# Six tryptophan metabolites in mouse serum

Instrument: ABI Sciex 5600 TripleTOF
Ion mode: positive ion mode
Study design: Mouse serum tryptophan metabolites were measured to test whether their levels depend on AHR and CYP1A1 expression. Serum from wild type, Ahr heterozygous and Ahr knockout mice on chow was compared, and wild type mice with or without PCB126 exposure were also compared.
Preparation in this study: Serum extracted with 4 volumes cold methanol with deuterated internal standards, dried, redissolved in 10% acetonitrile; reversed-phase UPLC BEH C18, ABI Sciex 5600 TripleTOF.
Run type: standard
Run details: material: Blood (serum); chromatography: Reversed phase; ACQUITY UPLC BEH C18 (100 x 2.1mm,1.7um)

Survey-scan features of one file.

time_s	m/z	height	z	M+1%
47	194.117	1.3e3	1	15
78	195.949	1.8e3	1	14
80	79.021	3.8e4	1	5
80	256.960	3.7e3	1	12
80	144.987	2.1e3	-	-
80	178.946	2.0e3	-	-
80	105.981	1.6e3	-	-
83	273.963	2.5e3	1	16
83	301.958	1.5e3	1	9
83	140.067	1.4e3	-	-
86	63.997	6.6e3	1	5
124	141.958	2.1e3	-	-
168	194.117	1.4e3	-	-
251	195.081	9.8e3	1	11
347	169.120	6.5e3	-	-
417	109.101	1.4e3	-	-
430	180.095	3.3e3	-	-
435	149.045	8.1e3	-	-
438	321.131	2.4e3	1	20
451	185.114	5.2e3	1	11
598	213.110	1.7e4	1	10
606	211.133	4.3e3	1	12
606	233.114	3.7e3	1	13
619	226.180	1.9e3	1	15
624	277.040	2.5e4	-	-
624	279.037	9.8e3	-	-
629	319.161	4.8e3	1	21
655	158.961	1.8e3	-	-
686	54.008	7.6e3	-	-
699	228.196	2.5e3	1	15
702	250.178	4.3e3	1	15
705	281.051	1.5e3	-	-
718	223.063	7.5e3	-	-
723	274.274	1.8e4	-	-
733	309.131	9.4e3	1	15
736	353.157	4.0e3	1	20
736	245.078	1.5e3	-	-
738	397.183	6.2e3	1	19
741	441.209	3.2e3	-	-
741	485.236	1.7e3	-	-
749	409.161	3.1e3	-	-
749	432.237	2.0e3	-	-
749	387.180	1.5e3	-	-
767	841.333	1.8e3	-	-
767	857.582	1.5e3	-	-
772	787.525	1.5e3	1	65
772	792.582	1.5e3	-	-
772	819.593	1.4e3	-	-
772	880.477	1.3e3	-	-
774	792.549	1.5e3	-	-
774	814.548	1.3e3	-	-
780	802.045	2.6e3	-	-
780	788.528	2.2e3	-	-
780	820.040	1.4e3	-	-
782	849.542	2.0e3	-	-
782	808.034	1.6e3	-	-
782	793.551	1.6e3	-	-
782	840.573	1.4e3	-	-
785	820.581	3.5e3	1	39
785	544.339	2.4e3	1	41
785	420.758	1.9e3	-	-
785	757.159	1.9e3	-	-
785	860.493	1.7e3	-	-
785	778.553	1.5e3	-	-
785	740.527	1.4e3	-	-
785	792.069	1.4e3	-	-
787	195.100	3.1e3	-	-
787	568.340	2.1e3	-	-
787	811.524	1.6e3	-	-
787	827.060	1.6e3	-	-
787	790.615	1.6e3	-	-
787	167.069	1.6e3	-	-
787	548.273	1.5e3	-	-
787	831.565	1.4e3	-	-
790	526.292	9.5e3	1	26
790	520.338	6.2e3	-	-
790	811.669	4.6e3	-	-
790	795.609	3.9e3	-	-
790	790.556	2.6e3	-	-
790	818.860	2.5e3	-	-
790	848.537	2.3e3	-	-
790	736.568	2.1e3	-	-
790	309.129	1.9e3	-	-
790	804.545	1.8e3	-	-
790	422.760	1.4e3	-	-
790	875.501	1.4e3	-	-
793	502.292	5.3e3	-	-
793	870.821	3.6e3	-	-
793	496.338	3.0e3	-	-
793	433.763	2.5e3	-	-
793	809.648	2.5e3	-	-
793	422.270	1.5e3	-	-
795	478.292	3.1e3	-	-
795	784.068	3.0e3	-	-
795	434.266	2.4e3	1	41
795	525.367	1.4e3	-	-
798	861.504	2.4e3	-	-
798	507.362	2.0e3	-	-
798	391.275	1.8e3	-	-
798	791.552	1.6e3	-	-
800	782.563	1.9e4	-	-
800	768.559	5.9e3	-	-
800	792.587	3.3e3	-	-
800	522.353	3.2e3	-	-
800	874.578	2.5e3	-	-
803	795.064	3.1e3	-	-
803	497.345	2.3e3	-	-
803	822.620	2.1e3	-	-
806	757.623	3.3e3	-	-
806	792.556	2.8e3	1	62
806	790.569	2.7e3	-	-
806	740.518	2.4e3	-	-
806	748.573	2.1e3	-	-
806	441.211	1.7e3	-	-
806	778.039	1.5e3	-	-
806	422.264	1.5e3	-	-
806	822.590	1.4e3	-	-
808	770.567	3.6e3	-	-
808	797.577	3.3e3	-	-
808	796.520	3.2e3	-	-
808	757.149	3.0e3	1	53
808	821.597	2.9e3	-	-
808	503.292	2.3e3	-	-
808	546.352	2.0e3	-	-
808	906.567	1.8e3	-	-
808	811.534	1.4e3	-	-
811	787.527	5.5e3	2	72
811	781.053	3.7e3	1	72
811	788.549	3.1e3	-	-
811	742.540	2.0e3	-	-
811	827.051	1.5e3	-	-
811	790.615	1.4e3	-	-
813	783.569	8.3e3	-	-
813	795.606	8.2e3	-	-
813	813.048	4.0e3	-	-
813	802.046	3.9e3	-	-
813	785.648	3.9e3	-	-
813	524.371	3.8e3	-	-
813	821.622	2.9e3	-	-
813	799.600	2.4e3	-	-
813	820.623	2.0e3	-	-
816	773.585	6.1e3	-	-
816	795.740	3.7e3	-	-
816	777.552	3.1e3	-	-
816	816.588	2.7e3	-	-
816	678.440	1.7e3	-	-
819	784.096	5.8e3	-	-
819	796.583	5.4e3	-	-
819	814.610	4.3e3	-	-
819	826.560	3.4e3	-	-
819	819.868	2.6e3	-	-
819	857.575	1.9e3	-	-
819	792.705	1.7e3	-	-
819	793.603	1.4e3	-	-
819	340.162	1.4e3	-	-
821	795.574	5.8e3	-	-
821	820.586	4.9e3	-	-
821	744.554	4.3e3	-	-
821	763.587	3.8e3	-	-
821	796.076	2.6e3	-	-
821	791.568	2.5e3	-	-
821	776.552	2.4e3	-	-
821	756.546	2.4e3	-	-
824	763.598	7.0e3	-	-
824	794.566	4.4e3	-	-
824	790.554	2.9e3	-	-
824	774.589	2.4e3	-	-
824	412.776	2.3e3	-	-
824	839.629	1.5e3	-	-
826	814.042	4.0e3	-	-
826	338.171	1.8e3	-	-
829	478.328	1.0e4	1	35
829	812.540	8.4e3	-	-
829	894.992	5.9e3	-	-
829	408.250	5.2e3	-	-
829	785.659	4.0e3	-	-
829	867.645	3.7e3	-	-
829	812.668	3.6e3	-	-
829	896.051	3.2e3	-	-
829	339.163	2.8e3	-	-
829	720.587	2.5e3	1	46
829	831.567	2.4e3	-	-
829	868.702	2.3e3	-	-
829	507.366	1.6e3	-	-
831	780.550	7.0e4	-	-
831	841.337	6.5e3	-	-
831	788.532	5.4e3	-	-
831	757.623	4.9e3	-	-
831	842.396	4.1e3	-	-
831	409.248	3.0e3	-	-
831	796.619	2.5e3	-	-
831	420.761	2.3e3	-	-
831	778.565	1.9e3	-	-
831	432.763	1.4e3	-	-
834	758.568	1.7e6	-	-
834	756.157	9.8e3	-	-
834	856.583	4.8e3	-	-
834	802.040	3.9e3	-	-
834	801.036	3.5e3	-	-
834	817.579	2.1e3	-	-
834	815.055	2.1e3	-	-
834	808.004	1.5e3	-	-
834	782.078	1.4e3	-	-
837	759.572	2.1e6	-	-
837	794.603	8.0e3	-	-
837	811.669	6.0e3	-	-
837	790.604	4.4e3	-	-
837	782.059	4.4e3	-	-
837	748.581	3.7e3	-	-
837	792.567	2.8e3	-	-
837	770.582	2.6e3	-	-
837	821.584	2.4e3	-	-
839	766.553	1.2e4	1	70
839	770.058	5.3e3	-	-
839	808.048	2.9e3	-	-
839	803.556	2.9e3	-	-
839	783.072	2.2e3	-	-
839	838.612	2.1e3	-	-
839	407.250	2.1e3	-	-
839	790.566	2.1e3	-	-
839	422.268	1.9e3	-	-
842	860.609	4.1e3	-	-
842	814.553	4.0e3	-	-
842	857.577	4.0e3	-	-
842	764.566	2.8e3	-	-
842	860.498	2.8e3	-	-
842	802.592	2.5e3	-	-
842	406.745	2.4e3	-	-
842	821.623	2.2e3	-	-
842	391.280	1.8e3	-	-
842	800.589	1.7e3	-	-
842	785.686	1.5e3	-	-
842	718.571	1.4e3	-	-
844	794.730	8.4e3	1	59
844	818.595	7.0e3	-	-
844	757.161	6.3e3	-	-
844	800.543	6.0e3	-	-
844	777.545	4.3e3	2	54
844	809.023	2.3e3	-	-
844	434.764	1.8e3	-	-
847	786.534	6.5e3	2	92
847	841.339	5.5e3	-	-
847	785.640	4.3e3	-	-
847	781.052	4.1e3	-	-
847	770.559	2.8e3	-	-
847	807.055	1.7e3	-	-
847	794.058	1.6e3	-	-
847	820.535	1.6e3	-	-
847	525.373	1.3e3	-	-
850	781.553	3.3e4	-	-
850	825.548	4.6e3	-	-
850	813.036	2.5e3	-	-
850	861.500	1.9e3	-	-
850	870.827	1.7e3	-	-
852	760.577	5.4e5	-	-
852	788.028	5.8e3	-	-
852	797.584	3.9e3	-	-
852	838.621	3.5e3	-	-
852	807.073	2.4e3	-	-
852	504.341	2.3e3	-	-
852	770.601	2.0e3	-	-
852	786.696	1.7e3	-	-
855	407.748	8.1e3	-	-
855	808.020	4.6e3	-	-
855	799.544	3.9e3	-	-
855	813.047	3.3e3	-	-
855	824.550	2.8e3	-	-
855	406.750	2.6e3	-	-
855	814.569	2.3e3	-	-
855	124.964	1.5e3	-	-
855	802.546	1.5e3	-	-
857	809.647	4.2e3	-	-
857	795.066	3.9e3	-	-
857	773.591	3.6e3	-	-
857	757.611	2.3e3	-	-
857	771.063	1.9e3	-	-
857	871.873	1.6e3	-	-
860	408.747	5.0e3	-	-
860	747.571	4.1e3	-	-
860	776.561	2.6e3	-	-
863	398.761	4.9e3	-	-
863	774.586	3.7e3	-	-
863	782.058	3.2e3	-	-
863	788.546	3.0e3	-	-
863	796.612	2.9e3	-	-
863	785.527	2.5e3	-	-
863	736.574	2.3e3	-	-
863	361.169	2.1e3	-	-
863	412.781	2.1e3	-	-
865	339.168	3.6e3	-	-
865	827.557	2.8e3	-	-
865	391.273	1.6e3	-	-
868	813.542	4.9e3	-	-
868	785.096	4.2e3	-	-
868	860.492	3.6e3	-	-
868	892.883	1.7e3	-	-
868	228.194	1.3e3	-	-
870	769.559	6.4e3	-	-
870	424.777	2.6e3	-	-
870	791.555	1.8e3	-	-
873	799.534	4.2e3	2	71
873	795.590	2.9e3	-	-
873	774.597	2.1e3	-	-
875	811.668	5.7e3	1	60
875	795.569	4.1e3	-	-
875	748.532	3.8e3	-	-
875	781.044	3.5e3	-	-
875	802.545	3.2e3	1	71
875	815.060	2.3e3	2	100
875	812.061	2.3e3	-	-
875	745.592	1.8e3	-	-
875	790.592	1.5e3	-	-
878	840.281	1.1e4	-	-
878	746.570	9.2e3	1	65
878	787.537	6.9e3	-	-
878	758.662	5.6e3	-	-
878	801.043	5.2e3	2	120
878	812.548	4.2e3	-	-
878	821.596	3.8e3	-	-
878	857.585	2.6e3	-	-
878	399.262	2.3e3	-	-
878	795.617	2.3e3	-	-
878	793.568	2.3e3	-	-
878	788.671	2.3e3	-	-
878	807.065	1.7e3	-	-
878	790.559	1.5e3	-	-
881	785.653	5.2e3	-	-
881	805.569	2.5e3	-	-
881	892.583	1.9e3	-	-
881	764.595	1.3e3	-	-
883	756.163	6.8e3	-	-
883	337.167	6.5e3	-	-
883	792.708	4.7e3	-	-
883	814.044	4.3e3	1	66
883	818.855	4.2e3	-	-
883	746.608	2.4e3	-	-
883	825.562	2.3e3	-	-
883	848.550	1.8e3	-	-
886	838.620	3.5e3	-	-
886	339.164	2.8e3	-	-
886	860.496	2.5e3	-	-
886	758.154	2.2e3	-	-
886	826.052	2.1e3	-	-
886	816.559	2.1e3	-	-
886	284.291	1.5e3	-	-
888	811.663	5.9e3	-	-
888	794.732	5.8e3	-	-
888	797.589	3.3e3	-	-
888	122.096	1.7e3	-	-
891	756.153	5.7e3	-	-
891	819.589	4.6e3	-	-
891	813.550	4.5e3	-	-
891	744.554	4.1e3	-	-
891	748.574	3.3e3	-	-
891	747.567	3.0e3	-	-
891	826.596	2.9e3	-	-
891	793.713	2.2e3	-	-
891	822.591	1.9e3	-	-
891	751.549	1.8e3	-	-
891	821.628	1.7e3	-	-
891	720.573	1.7e3	-	-
894	838.610	4.6e3	-	-
894	781.064	2.7e3	-	-
894	770.066	2.0e3	-	-
894	424.773	1.4e3	-	-
896	769.570	4.4e3	-	-
896	786.528	4.3e3	-	-
896	802.045	3.4e3	1	44
896	842.403	3.1e3	-	-
896	800.577	2.0e3	-	-
896	775.595	1.9e3	-	-
896	432.760	1.5e3	-	-
896	820.534	1.4e3	-	-
899	808.051	2.6e3	-	-
899	821.094	2.2e3	-	-
899	839.548	1.8e3	-	-
899	825.543	1.7e3	-	-
899	798.090	1.7e3	-	-
899	790.553	1.6e3	-	-
901	807.569	7.9e3	-	-
901	784.097	6.1e3	-	-
901	809.655	2.8e3	-	-
901	892.877	2.8e3	-	-
901	425.278	2.4e3	-	-
901	785.116	2.4e3	-	-
901	857.580	2.3e3	-	-
901	796.743	1.7e3	-	-
901	804.552	1.6e3	-	-
901	849.542	1.5e3	-	-
901	782.062	1.3e3	-	-
904	746.567	6.8e3	-	-
904	894.993	5.5e3	-	-
904	870.821	4.3e3	-	-
904	787.031	3.8e3	-	-
904	782.089	2.9e3	-	-
904	809.073	2.5e3	-	-
904	822.540	2.4e3	-	-
904	747.612	2.3e3	-	-
904	422.269	2.2e3	-	-
904	422.766	2.1e3	-	-
